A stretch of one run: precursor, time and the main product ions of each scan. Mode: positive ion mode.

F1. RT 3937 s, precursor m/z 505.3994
# High (over 50%)
487.672
# Mid (10 to 50%)
488.700; 151.079; 421.499; 193.223; 137.159; 379.470; 123.085
# Low (up to 10%)
235.192; 469.668; 179.197; 253.261; 496.839; 109.113; 417.401; 211.150; 453.904; 463.481

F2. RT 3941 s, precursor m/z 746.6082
# High (over 50%)
184.016; 605.640
# Mid (10 to 50%)
729.848
# Low (up to 10%)
728.819; 711.767

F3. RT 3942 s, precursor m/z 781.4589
# High (over 50%)
407.445
# Mid (10 to 50%)
389.455; 340.013; 764.545
# Low (up to 10%)
763.931; 406.214

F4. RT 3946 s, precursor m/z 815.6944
# High (over 50%)
184.000
# Mid (10 to 50%)
797.770; 184.998
# Low (up to 10%)
186.002

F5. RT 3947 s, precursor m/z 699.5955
# High (over 50%)
429.390
# Mid (10 to 50%)
357.304; 681.626; 375.305
# Low (up to 10%)
269.248; 682.546; 385.392; 411.426

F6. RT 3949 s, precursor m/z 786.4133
# High (over 50%)
184.010
# Mid (10 to 50%)
392.370; 726.712
# Low (up to 10%)
768.786; 395.467; 768.001; 727.665; 448.469; 645.686; 184.980; 420.369; 602.722; 725.631

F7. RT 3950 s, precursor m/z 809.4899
# High (over 50%)
184.073; 626.584
# Mid (10 to 50%)
750.579; 146.982
# Low (up to 10%)
625.514; 185.077; 125.000; 603.533; 604.601

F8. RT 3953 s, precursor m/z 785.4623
# High (over 50%)
725.617; 183.999; 726.613
# Mid (10 to 50%)
767.989; 601.705
# Low (up to 10%)
766.901; 602.739; 661.730; 390.476; 724.665; 600.951; 185.045; 392.350; 393.468; 342.037; 643.697; 497.441; 579.717

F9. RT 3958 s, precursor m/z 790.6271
# High (over 50%)
184.055
# Mid (10 to 50%)
605.688; 185.041
# Low (up to 10%)
666.852; 649.762; 772.790; 186.033; 771.796

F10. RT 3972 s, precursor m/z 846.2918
# High (over 50%)
221.084; 225.043
# Mid (10 to 50%)
149.045; 239.095; 281.051; 299.062; 295.103; 207.033; 355.070; 369.122
# Low (up to 10%)
167.055; 147.066; 184.074; 209.012; 285.010; 313.114; 787.561; 359.029

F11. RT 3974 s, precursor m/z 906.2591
# High (over 50%)
355.070; 359.029; 221.085; 341.018
# Mid (10 to 50%)
149.045; 281.051; 299.062; 225.043; 429.088; 285.010; 239.095; 415.037; 400.985
# Low (up to 10%)
266.999; 344.977; 167.056; 147.066; 418.995

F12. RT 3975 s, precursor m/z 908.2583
# High (over 50%)
355.070; 221.084; 341.018; 359.029; 149.045; 225.043; 357.068; 281.051
# Mid (10 to 50%)
299.062; 356.070; 285.010; 239.095; 361.026; 343.016; 342.018; 360.029; 429.088; 431.087

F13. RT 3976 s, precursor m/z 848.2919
# High (over 50%)
184.073; 221.084; 225.043
# Mid (10 to 50%)
149.045; 666.615; 239.095; 281.052; 222.085; 299.062; 223.081; 295.103; 226.043; 790.605
# Low (up to 10%)
227.039; 301.058; 207.033; 282.052; 296.105

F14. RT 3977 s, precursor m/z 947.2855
# High (over 50%)
887.771; 930.060; 862.861
# Mid (10 to 50%)
861.904; 929.044; 886.867; 835.897; 888.824; 911.973; 492.541; 911.246; 811.739; 764.753; 880.747; 763.726; 640.977; 580.447; 892.105

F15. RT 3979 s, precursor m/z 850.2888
# High (over 50%)
221.084; 225.043; 149.045; 223.081
# Mid (10 to 50%)
222.085; 184.073; 239.095; 227.039; 226.043; 281.051; 301.059; 283.048; 241.091; 151.042; 295.103; 299.062; 297.100; 240.095

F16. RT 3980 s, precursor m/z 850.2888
# High (over 50%)
371.187; 297.134; 221.083; 370.206; 223.062; 295.104; 296.157; 369.132; 222.070
# Mid (10 to 50%)
372.196; 790.739; 833.282; 283.093; 373.249; 209.003; 281.073; 207.019; 225.116

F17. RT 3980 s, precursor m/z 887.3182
# High (over 50%)
827.707; 869.920; 826.800; 828.755; 869.033; 845.835; 856.233
# Mid (10 to 50%)
704.678; 504.437; 631.402; 604.860; 755.066; 621.707; 871.081; 506.444; 823.871; 518.722; 440.866

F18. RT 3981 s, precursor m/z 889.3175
# High (over 50%)
829.806
# Mid (10 to 50%)
830.818; 184.113; 705.795; 706.740; 611.507; 871.817
# Low (up to 10%)
651.531; 632.662; 463.729; 229.224; 720.880; 763.190; 870.892; 505.388; 482.114; 844.261; 609.259

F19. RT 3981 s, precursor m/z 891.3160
# High (over 50%)
184.073
# Low (up to 10%)
146.982; 621.085; 262.814; 671.098; 470.875; 152.050; 221.925; 565.700; 321.031; 489.135; 674.090; 716.140; 208.261; 203.940; 259.079; 210.029

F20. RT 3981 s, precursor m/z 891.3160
# High (over 50%)
831.822; 832.789; 873.006; 184.012
# Mid (10 to 50%)
809.758; 830.825; 803.903; 653.573; 708.987; 589.596; 611.638; 760.510; 478.578; 854.809; 804.810; 786.069; 734.867; 684.960

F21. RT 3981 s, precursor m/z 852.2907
# High (over 50%)
184.073
# Mid (10 to 50%)
221.084; 149.045; 223.081; 227.039; 225.043; 151.042; 222.085; 226.043; 301.059; 185.077; 283.049; 241.091; 239.095; 224.082
# Low (up to 10%)
292.300; 150.044; 228.040

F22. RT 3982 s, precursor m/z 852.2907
# High (over 50%)
371.127; 297.088; 372.115; 223.014; 373.130; 221.020; 835.151; 792.738; 298.082; 183.989; 295.050; 222.024
# Mid (10 to 50%)
299.085; 296.063; 224.985; 370.142; 671.638; 283.001

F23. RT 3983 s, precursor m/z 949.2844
# High (over 50%)
889.825; 890.837; 864.913
# Mid (10 to 50%)
931.995; 863.882; 931.065; 520.680; 497.357; 889.099; 765.851; 494.588; 903.714; 502.584; 846.787; 660.778; 556.628; 549.799; 583.548

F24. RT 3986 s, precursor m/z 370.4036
# High (over 50%)
282.085
# Mid (10 to 50%)
300.112; 281.067; 149.110; 353.399; 299.123; 283.086
# Low (up to 10%)
147.044; 150.114; 148.019; 301.128; 310.228; 161.200; 311.196; 136.119

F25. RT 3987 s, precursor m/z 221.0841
# High (over 50%)
177.133; 203.255; 175.157
# Mid (10 to 50%)
161.019; 123.039; 192.238; 185.954; 149.194
# Low (up to 10%)
111.055; 193.054

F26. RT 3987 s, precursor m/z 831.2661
# High (over 50%)
184.073
# Mid (10 to 50%)
185.077
# Low (up to 10%)
264.267; 146.982; 186.078; 648.499; 647.494; 500.393; 461.556; 526.896; 417.468

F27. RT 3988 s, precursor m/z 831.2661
# High (over 50%)
690.766
# Mid (10 to 50%)
771.538; 689.850; 183.986; 812.963; 772.654; 814.010
# Low (up to 10%)
787.623; 647.736; 691.511; 795.918; 788.783; 707.767; 648.730; 575.600; 579.766; 502.654; 186.225

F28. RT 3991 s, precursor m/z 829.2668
# High (over 50%)
183.985
# Mid (10 to 50%)
810.799; 688.742; 811.852; 184.972; 769.604
# Low (up to 10%)
687.806; 770.678; 786.840; 705.713

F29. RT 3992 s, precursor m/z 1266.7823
# High (over 50%)
1249.448; 1208.158
# Mid (10 to 50%)
1250.509; 641.496; 1079.585; 1041.949; 1209.460; 663.670; 984.584; 812.798; 914.926; 855.786; 755.777; 880.882; 950.732; 649.568; 595.600; 639.670

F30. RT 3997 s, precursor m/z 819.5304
# High (over 50%)
463.531
# Mid (10 to 50%)
322.041; 760.750; 801.994; 802.655; 184.014
# Low (up to 10%)
634.749; 801.004; 678.805; 759.847; 462.433; 347.397; 277.344; 185.004; 633.832

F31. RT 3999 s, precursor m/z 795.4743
# High (over 50%)
735.660; 421.466; 736.662; 183.987
# Mid (10 to 50%)
403.476; 654.713; 777.848; 739.763; 612.705; 340.033
# Low (up to 10%)
776.855; 611.666; 614.893; 778.728; 738.767; 264.321; 653.680; 697.744

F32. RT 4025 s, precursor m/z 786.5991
# High (over 50%)
184.060
# Mid (10 to 50%)
726.582; 727.676
# Low (up to 10%)
768.999; 448.441; 392.337; 767.930; 769.991

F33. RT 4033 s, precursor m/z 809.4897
# High (over 50%)
435.518
# Mid (10 to 50%)
436.481; 340.061
# Low (up to 10%)
750.732; 751.680; 792.610; 791.911

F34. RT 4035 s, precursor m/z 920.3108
# High (over 50%)
221.084; 225.043; 149.045
# Mid (10 to 50%)
239.095; 281.051; 299.062; 295.103; 207.032; 355.070
# Low (up to 10%)
147.066; 369.122; 167.055; 209.012; 285.010; 313.114; 341.018; 359.028; 227.022

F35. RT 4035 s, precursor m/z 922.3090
# High (over 50%)
221.084; 225.043; 149.045
# Mid (10 to 50%)
239.095; 281.051; 299.062; 222.085; 295.103; 223.081; 207.032; 226.043; 227.039; 282.051; 283.049; 167.055; 240.095; 147.066; 301.059

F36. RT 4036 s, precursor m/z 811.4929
# High (over 50%)
751.637; 435.490
# Mid (10 to 50%)
752.837; 794.713; 340.105; 184.072; 627.681; 342.128; 793.824
# Low (up to 10%)
792.857; 628.680; 305.933; 209.267; 767.733; 341.211; 713.784; 528.485; 755.857

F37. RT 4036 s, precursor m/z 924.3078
# High (over 50%)
221.084; 225.043; 149.045
# Mid (10 to 50%)
223.081; 222.085; 239.095; 227.039; 226.043; 281.051; 299.062; 283.048; 301.059; 151.042; 241.092; 282.051; 295.103; 300.062; 240.096

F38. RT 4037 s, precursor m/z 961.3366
# High (over 50%)
943.817; 944.865
# Mid (10 to 50%)
926.039; 926.959; 902.719
# Low (up to 10%)
901.661; 925.359; 900.772; 877.663; 875.793; 809.636; 876.827; 603.463; 639.618; 818.794; 819.745; 948.053; 884.522

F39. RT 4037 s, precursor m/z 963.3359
# High (over 50%)
945.998; 903.801
# Mid (10 to 50%)
946.994; 944.774; 902.776; 928.931; 877.935; 855.727; 844.778; 819.970
# Low (up to 10%)
878.851; 640.520; 665.506; 601.099; 561.513; 461.414; 919.381; 641.418

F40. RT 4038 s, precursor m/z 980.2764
# High (over 50%)
355.070; 221.084; 281.051; 299.062; 359.028; 341.017; 149.045; 225.043
# Mid (10 to 50%)
415.037; 285.010; 239.095; 429.088; 344.976; 400.984; 147.065; 207.032; 266.998; 167.056

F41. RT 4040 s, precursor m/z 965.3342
# High (over 50%)
905.876; 947.941; 946.908
# Mid (10 to 50%)
906.821; 656.619; 904.751; 877.834; 823.937; 949.115; 667.573; 887.486; 619.694; 630.934; 413.371; 637.654; 655.734; 880.764; 921.391

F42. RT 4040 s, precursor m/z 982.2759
# High (over 50%)
149.045; 221.085; 299.062; 355.070; 281.051; 341.018; 359.028; 225.043
# Mid (10 to 50%)
357.067; 239.095; 300.063; 356.070; 415.038; 343.015; 361.027; 285.010; 282.051; 360.030

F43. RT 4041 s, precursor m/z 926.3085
# High (over 50%)
221.085; 223.081; 149.045; 225.043; 227.040; 222.085
# Mid (10 to 50%)
226.043; 151.041; 239.095; 283.048; 184.073; 301.059; 241.092; 224.082; 281.051; 299.062; 240.095; 297.101

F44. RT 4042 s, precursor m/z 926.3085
# High (over 50%)
371.177; 372.203; 223.020; 373.184; 297.203
# Mid (10 to 50%)
221.079; 909.100; 283.058; 296.169; 295.166; 370.148; 225.064; 299.109; 369.188; 298.169; 222.060; 227.024; 281.076

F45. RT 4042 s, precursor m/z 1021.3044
# High (over 50%)
330.961
# Mid (10 to 50%)
329.960; 390.034; 497.549; 525.578; 496.544; 524.576; 184.074; 328.957; 389.033; 820.581
# Low (up to 10%)
268.300; 250.253; 264.267; 388.034; 296.331; 304.940; 819.588

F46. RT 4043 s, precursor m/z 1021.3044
# High (over 50%)
962.798
# Mid (10 to 50%)
497.716; 524.696; 961.635; 525.702; 496.691; 390.134; 389.147; 331.073; 1003.002; 838.674; 1004.005
# Low (up to 10%)
388.203; 613.791; 330.144; 837.980; 504.477; 766.777

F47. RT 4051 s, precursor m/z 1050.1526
# High (over 50%)
525.579
# Mid (10 to 50%)
524.576; 526.583; 268.300
# Low (up to 10%)
296.331; 297.334; 269.303; 507.569; 506.566; 508.572

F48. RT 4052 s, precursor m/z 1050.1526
# High (over 50%)
525.684; 524.724; 526.661

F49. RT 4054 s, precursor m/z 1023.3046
# High (over 50%)
963.735
# Mid (10 to 50%)
1006.040; 1004.917; 964.871; 331.051; 840.007; 639.594; 962.944; 390.164; 526.628; 391.199; 839.046; 838.108; 934.114; 980.075
# Low (up to 10%)
524.732; 993.919; 641.459

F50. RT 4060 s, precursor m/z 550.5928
# High (over 50%)
532.698
# Mid (10 to 50%)
533.691; 294.341; 296.327; 267.290
# Low (up to 10%)
350.426; 295.306; 495.406; 297.308; 436.651; 531.720; 270.330; 368.980

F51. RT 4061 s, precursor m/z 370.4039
# High (over 50%)
352.415
# Mid (10 to 50%)
355.220
# Low (up to 10%)
309.332; 230.224; 106.106; 328.148; 204.209; 258.301; 282.156; 299.197; 325.348; 274.277; 234.287; 222.180; 283.258; 134.989

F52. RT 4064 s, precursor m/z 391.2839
# High (over 50%)
148.953; 279.125
# Mid (10 to 50%)
166.977; 113.047; 261.035; 71.028
# Low (up to 10%)
373.459; 278.269

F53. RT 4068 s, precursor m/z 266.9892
# High (over 50%)
249.074
# Mid (10 to 50%)
169.144; 231.286; 123.045; 208.893; 152.911; 211.171
# Low (up to 10%)
239.191; 225.141; 167.199; 150.999; 183.099; 181.173; 207.255; 139.130; 142.091; 179.177; 119.115

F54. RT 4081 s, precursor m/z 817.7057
# High (over 50%)
184.038
# Mid (10 to 50%)
799.867; 185.015
# Low (up to 10%)
186.030; 798.981

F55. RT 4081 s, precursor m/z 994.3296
# High (over 50%)
221.084; 225.043; 149.045
# Mid (10 to 50%)
239.095; 281.051; 299.062; 222.085; 226.043; 295.103; 207.032; 300.062; 282.052; 355.070
# Low (up to 10%)
240.096; 147.066; 167.056; 296.104; 356.071

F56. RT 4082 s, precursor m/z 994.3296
# High (over 50%)
221.085; 225.043
# Mid (10 to 50%)
149.045; 281.051; 239.095; 299.062; 295.103; 207.033; 355.070
# Low (up to 10%)
167.056; 147.066; 369.122; 209.012; 285.010; 341.018; 359.028; 313.115; 227.023

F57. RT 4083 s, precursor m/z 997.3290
# High (over 50%)
225.043; 221.084; 149.045
# Mid (10 to 50%)
239.095; 222.085; 281.051; 226.043; 299.062; 223.081; 227.039; 300.062; 282.051; 207.033; 240.096; 283.049; 167.055; 147.066; 150.044

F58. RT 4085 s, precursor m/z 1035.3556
# High (over 50%)
1018.196; 913.903
# Mid (10 to 50%)
1019.156; 639.625; 419.395; 430.352; 725.761; 459.560; 977.874; 1000.889; 768.846; 951.994; 726.761; 809.030; 949.091; 1008.198; 469.546; 875.034

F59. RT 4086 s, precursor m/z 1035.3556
# High (over 50%)
1017.936; 1017.103
# Mid (10 to 50%)
525.839; 644.721; 877.714; 510.600; 976.282; 915.710; 1018.817; 768.986; 524.676; 880.045; 935.193; 958.132; 895.389; 707.849; 848.805; 947.348

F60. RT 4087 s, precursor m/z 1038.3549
# High (over 50%)
986.016; 1003.961
# Mid (10 to 50%)
1021.217; 1020.169; 950.335; 575.594; 935.282; 782.982; 980.033; 532.666; 915.956; 949.198; 943.918; 504.495; 810.630; 772.007; 436.432; 791.822

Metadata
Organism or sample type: Homo sapiens
Instrument: LTQ Orbitrap Velos
Preparation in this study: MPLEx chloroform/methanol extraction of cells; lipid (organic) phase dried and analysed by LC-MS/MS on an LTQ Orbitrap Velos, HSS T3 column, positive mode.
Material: primary lung fibroblasts
Method: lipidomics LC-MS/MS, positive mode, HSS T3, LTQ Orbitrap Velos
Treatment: mock infection (no virus)
Time: 12 h
Dataset: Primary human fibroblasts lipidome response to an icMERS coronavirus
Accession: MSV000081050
